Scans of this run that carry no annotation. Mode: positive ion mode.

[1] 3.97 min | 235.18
m/z: 85.895,216.963,178.954,188.957,206.970,217.966,177.934,174.990,220.028,190.938,203.018
I(rel): 1.00,0.34,0.13,0.07,0.06,0.05,0.03,0.03,0.03,0.03,0.02

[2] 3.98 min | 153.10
m/z: 134.963,125.001,135.897,110.930,83.951,82.934,93.027,94.993,96.917,108.921,107.011,120.929,107.928,130.149
I(rel): 1.00,0.31,0.27,0.23,0.18,0.14,0.14,0.13,0.12,0.09,0.09,0.07,0.06,0.05

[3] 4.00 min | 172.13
m/z: 153.938,154.955,125.949,127.996,88.923,136.953,111.973,144.035,116.083,97.926,130.061,71.924
I(rel): 1.00,0.22,0.13,0.13,0.07,0.05,0.03,0.03,0.02,0.02,0.02,0.02

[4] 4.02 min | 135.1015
m/z: 88.968,106.963,58.953,73.047,116.969,103.128,68.947
I(rel): 1.00,0.45,0.28,0.28,0.17,0.12,0.11

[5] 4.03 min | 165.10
m/z: 123.929,146.844,136.900,122.982,133.987,132.907,118.944,147.930,108.874,69.955,105.981,93.006,137.820
I(rel): 1.00,0.23,0.20,0.16,0.13,0.11,0.10,0.07,0.05,0.05,0.03,0.02,0.02

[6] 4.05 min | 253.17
m/z: 234.911,235.922,152.991,206.930,208.910,225.009,196.984,221.092,217.065,181.016,207.943,191.032,171.089,210.021,193.047,211.016,189.163,165.070,146.974,167.988,177.097,175.022,137.971,138.951,179.006
I(rel): 1.00,0.21,0.20,0.17,0.11,0.11,0.11,0.08,0.08,0.07,0.07,0.07,0.06,0.05,0.05,0.03,0.03,0.03,0.03,0.03,0.03,0.03,0.02,0.02,0.02

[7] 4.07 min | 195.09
m/z: 137.878,176.955,109.985,148.966,150.965,162.926,167.123,152.022,134.926,81.964,152.864,133.034,138.940,180.010,88.973
I(rel): 1.00,0.26,0.11,0.09,0.08,0.07,0.07,0.04,0.03,0.03,0.03,0.02,0.02,0.02,0.02

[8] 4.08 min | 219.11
m/z: 201.000,158.903,201.893,190.903,159.913,173.017,202.919,174.879,186.838,176.981,130.052,130.840,129.140,163.002,176.048,173.999,136.872,161.952,78.061,183.917,189.034,161.041,203.957,146.997,148.908,134.927,190.042,121.988
I(rel): 1.00,0.38,0.30,0.29,0.29,0.27,0.18,0.16,0.14,0.13,0.12,0.10,0.10,0.10,0.10,0.10,0.08,0.08,0.08,0.07,0.06,0.06,0.05,0.05,0.04,0.04,0.04,0.04

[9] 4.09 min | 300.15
m/z: 281.967,226.974,282.971,253.982,263.965,271.944,256.125,239.911,268.072,264.998,150.049,250.937,210.956,285.025,228.086,234.128,199.938,242.045,258.093,220.073,262.015,122.916,257.051,240.938,179.887,206.110,244.006,255.234
I(rel): 1.00,0.57,0.54,0.24,0.17,0.13,0.13,0.12,0.11,0.11,0.11,0.09,0.08,0.07,0.06,0.05,0.05,0.05,0.05,0.04,0.04,0.04,0.04,0.04,0.04,0.03,0.03,0.03

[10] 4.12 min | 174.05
m/z: 145.946,155.938,131.918,156.850,159.048,141.895,117.932,145.050
I(rel): 1.00,0.51,0.44,0.19,0.12,0.10,0.09,0.08

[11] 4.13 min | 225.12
m/z: 206.986,140.000,192.885,142.909,207.877,182.935,179.004,125.865,153.026,164.999,188.924,181.052,97.911,196.994,179.992,162.880,182.072,149.053,161.068,164.031,139.000,137.050
I(rel): 1.00,0.53,0.28,0.23,0.23,0.19,0.10,0.10,0.08,0.08,0.07,0.06,0.06,0.05,0.04,0.03,0.03,0.03,0.03,0.03,0.02,0.02

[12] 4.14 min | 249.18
m/z: 230.996,213.949,203.020,234.118,189.035,220.986,204.853,185.058,231.986,192.999,207.116,216.980,212.997,161.044,164.037,166.853,217.897,203.967,126.980,175.069,149.048
I(rel): 1.00,0.15,0.12,0.09,0.09,0.07,0.06,0.06,0.06,0.05,0.05,0.05,0.04,0.03,0.03,0.03,0.03,0.03,0.02,0.02,0.02

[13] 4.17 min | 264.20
m/z: 171.989,245.991,90.884,134.962,217.981,247.012,176.925,231.965,203.945,219.008,221.944,228.193,236.052,220.000,202.091,174.973
I(rel): 1.00,0.47,0.26,0.20,0.08,0.05,0.04,0.04,0.04,0.03,0.03,0.03,0.03,0.03,0.03,0.02

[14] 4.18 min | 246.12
m/z: 227.957,217.972,95.983,200.989,121.893,203.949,96.992,199.962,228.886,202.047,186.935,176.078,231.010,138.030,138.934,203.089,189.977,174.067
I(rel): 1.00,0.65,0.17,0.14,0.14,0.12,0.11,0.09,0.07,0.07,0.04,0.04,0.03,0.03,0.03,0.02,0.02,0.02

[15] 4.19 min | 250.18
m/z: 231.930,161.033,158.003,203.962,129.005,232.940,190.063,206.064,221.958,234.940,214.041,90.972,218.104,119.947,175.975,119.001,204.964,192.016,130.898,187.996,180.044,161.937,193.867,150.113,207.991,188.997,87.952,160.017
I(rel): 1.00,0.28,0.22,0.18,0.15,0.10,0.10,0.10,0.09,0.08,0.07,0.07,0.06,0.06,0.06,0.06,0.06,0.05,0.05,0.04,0.04,0.04,0.03,0.03,0.03,0.02,0.02,0.02

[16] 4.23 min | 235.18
m/z: 216.947,188.951,178.965,85.930,174.880,217.941,149.987,206.895,202.922,192.934,190.924,163.052,176.964,161.085,176.060,198.980,136.003,220.125,155.025,191.886,190.027,172.944,164.949,137.962,146.915,177.935,136.953
I(rel): 1.00,0.39,0.39,0.38,0.20,0.14,0.12,0.11,0.09,0.09,0.06,0.06,0.05,0.05,0.05,0.04,0.04,0.04,0.03,0.03,0.03,0.03,0.03,0.03,0.02,0.02,0.02

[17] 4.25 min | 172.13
m/z: 153.866,125.939,139.967,154.924,127.947,88.919,99.062,90.040,114.078,112.013,143.924,137.114,73.956,97.903,130.127,128.967,100.091
I(rel): 1.00,0.36,0.32,0.15,0.14,0.13,0.11,0.07,0.06,0.05,0.05,0.04,0.03,0.03,0.03,0.02,0.02

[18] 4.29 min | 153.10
m/z: 135.017,124.978,135.949,110.925,108.942,92.875,110.014,83.953,121.012,80.967,82.993,108.059,97.096,106.857,126.101,71.027
I(rel): 1.00,0.59,0.24,0.23,0.19,0.15,0.11,0.11,0.09,0.08,0.08,0.07,0.06,0.05,0.04,0.03

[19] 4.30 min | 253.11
m/z: 235.021,206.899,153.162,235.956,224.977,208.974,193.119,220.972,196.911,216.996,171.107,210.074,163.050,180.983,167.057,188.946,174.963,211.080,208.033,194.917,190.990,165.061,152.034,179.190,195.999,168.049,205.028,185.056
I(rel): 1.00,0.28,0.22,0.21,0.17,0.16,0.14,0.12,0.11,0.08,0.06,0.05,0.05,0.04,0.04,0.04,0.04,0.04,0.04,0.03,0.03,0.03,0.03,0.03,0.03,0.02,0.02,0.02

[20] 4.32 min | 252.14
m/z: 233.918,234.952,205.922,192.113,148.958,162.990,128.925,151.888,164.878,224.029,216.054,137.978,219.994,208.169,196.038,194.897,135.901,165.998,194.033,163.951,180.114,182.122,190.073,209.970,120.886,207.090,237.101,190.884
I(rel): 1.00,0.26,0.20,0.12,0.12,0.10,0.10,0.07,0.07,0.07,0.07,0.06,0.06,0.05,0.05,0.05,0.05,0.05,0.04,0.04,0.04,0.04,0.04,0.04,0.04,0.03,0.02,0.02

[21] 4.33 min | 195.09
m/z: 176.919,137.931,166.915,148.990,152.913,163.017,177.936,135.031,152.011,91.962,132.986,165.025,159.046,78.927,131.043,104.967,150.838,88.920,124.903,137.109,148.032,127.085,106.997,120.924,110.027,176.005,97.064,180.118
I(rel): 1.00,0.97,0.43,0.32,0.27,0.17,0.11,0.10,0.09,0.09,0.08,0.06,0.06,0.06,0.06,0.06,0.06,0.05,0.05,0.05,0.04,0.04,0.03,0.03,0.03,0.03,0.02,0.02

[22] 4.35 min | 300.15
m/z: 282.063,282.947,253.969,226.951,272.024,256.127,263.971,265.079,267.964,239.906,234.118,236.074,254.985,257.920,121.018,172.110,200.050,213.862,211.054,212.024,217.991,228.048,285.090
I(rel): 1.00,0.27,0.15,0.10,0.07,0.06,0.06,0.05,0.04,0.04,0.03,0.03,0.03,0.03,0.03,0.03,0.03,0.03,0.03,0.02,0.02,0.02,0.02

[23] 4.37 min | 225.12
m/z: 206.952,178.935,192.983,207.980,180.992,188.966,164.971,196.999,183.008,150.902,160.911,162.883,209.991,139.936,146.984,194.938,125.971,180.124,166.909,122.975
I(rel): 1.00,0.15,0.13,0.10,0.08,0.08,0.08,0.06,0.06,0.05,0.05,0.04,0.04,0.03,0.03,0.03,0.03,0.02,0.02,0.02

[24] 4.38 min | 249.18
m/z: 230.986,163.914,181.955,203.045,166.939,156.015,220.976,188.923,206.959,213.871,180.985,205.017,232.020,93.917,212.953,190.989,148.960,94.898,217.010,174.891,193.130,203.952,154.916,215.981
I(rel): 1.00,0.30,0.12,0.10,0.08,0.08,0.07,0.07,0.07,0.06,0.06,0.06,0.05,0.04,0.04,0.03,0.03,0.03,0.03,0.02,0.02,0.02,0.02,0.02

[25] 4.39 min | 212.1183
m/z: 195.947,196.905,167.948,157.881,185.926,101.918,94.910,119.839,182.039,93.952,171.057,120.945,154.004,150.812,198.979,140.031,170.010,118.993,177.957,126.001,96.035,116.023
I(rel): 1.00,0.91,0.31,0.24,0.21,0.17,0.15,0.12,0.10,0.06,0.05,0.05,0.04,0.03,0.03,0.03,0.03,0.03,0.03,0.02,0.02,0.02

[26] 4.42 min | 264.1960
m/z: 245.990,118.893,171.958,143.927,174.837,217.946,227.924,225.962,247.077,90.933,222.107,219.964,236.152,199.897,204.039,232.110,192.141,88.006,117.003,145.981,178.105,199.020,219.025,164.033,176.134,196.956,149.866,190.037
I(rel): 1.00,0.62,0.37,0.30,0.30,0.28,0.27,0.22,0.17,0.16,0.12,0.12,0.11,0.08,0.08,0.06,0.06,0.05,0.05,0.05,0.05,0.05,0.04,0.04,0.04,0.04,0.04,0.04

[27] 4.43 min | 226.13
m/z: 207.945,134.906,169.926,183.976,208.938,133.891,180.878,179.937,198.037,193.904,165.941,189.991,161.995,181.999,163.980,196.018,190.962,151.935,167.060,144.016,148.050,197.018,210.974,183.060,137.844,165.015,140.009
I(rel): 1.00,0.49,0.26,0.22,0.20,0.14,0.13,0.12,0.09,0.09,0.08,0.07,0.05,0.05,0.05,0.04,0.04,0.03,0.03,0.03,0.03,0.03,0.03,0.02,0.02,0.02,0.02

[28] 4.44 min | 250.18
m/z: 231.978,118.913,149.968,203.969,132.038,129.991,189.968,233.071,206.011,217.925,221.990,164.101,191.096,158.013,188.120,206.993,179.922,213.951,205.065,235.128,90.984,215.016,208.031,101.048,187.113,176.991,86.924,184.230
I(rel): 1.00,0.67,0.55,0.22,0.18,0.13,0.10,0.09,0.07,0.06,0.06,0.05,0.05,0.05,0.04,0.04,0.04,0.04,0.04,0.04,0.04,0.04,0.04,0.03,0.03,0.03,0.02,0.02

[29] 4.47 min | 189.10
m/z: 170.942,160.928,145.937,130.943,146.967,143.964,173.960,171.985,132.946,157.021,129.917,117.901,131.841,144.926,156.007,118.979,147.857,119.894,142.870,157.948,159.983,95.992,104.079,107.089,104.952,123.847,122.886,158.902
I(rel): 1.00,0.73,0.67,0.61,0.44,0.34,0.28,0.28,0.19,0.19,0.17,0.16,0.15,0.10,0.09,0.09,0.08,0.08,0.07,0.06,0.05,0.04,0.04,0.03,0.03,0.03,0.03,0.03

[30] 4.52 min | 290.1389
m/z: 168.899,168.009,273.011,245.036,230.935,151.024,247.041,258.965,149.931,274.071,249.025,263.053
I(rel): 1.00,0.77,0.43,0.07,0.04,0.04,0.04,0.03,0.03,0.03,0.02,0.02

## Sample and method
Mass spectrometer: LTQ Orbitrap XL
Study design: Non-target screening of polar organic contaminants in Swiss wastewater effluent using high resolution MS/MS.
Preparation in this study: LC-HRMS/MS on LTQ Orbitrap XL, positive electrospray ionization mode.
This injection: material: wastewater effluent; method: positive mode, LTQ Orbitrap XL
Dataset: Characterising Swiss Wastewater with HR-MS/MS 2014
Accession: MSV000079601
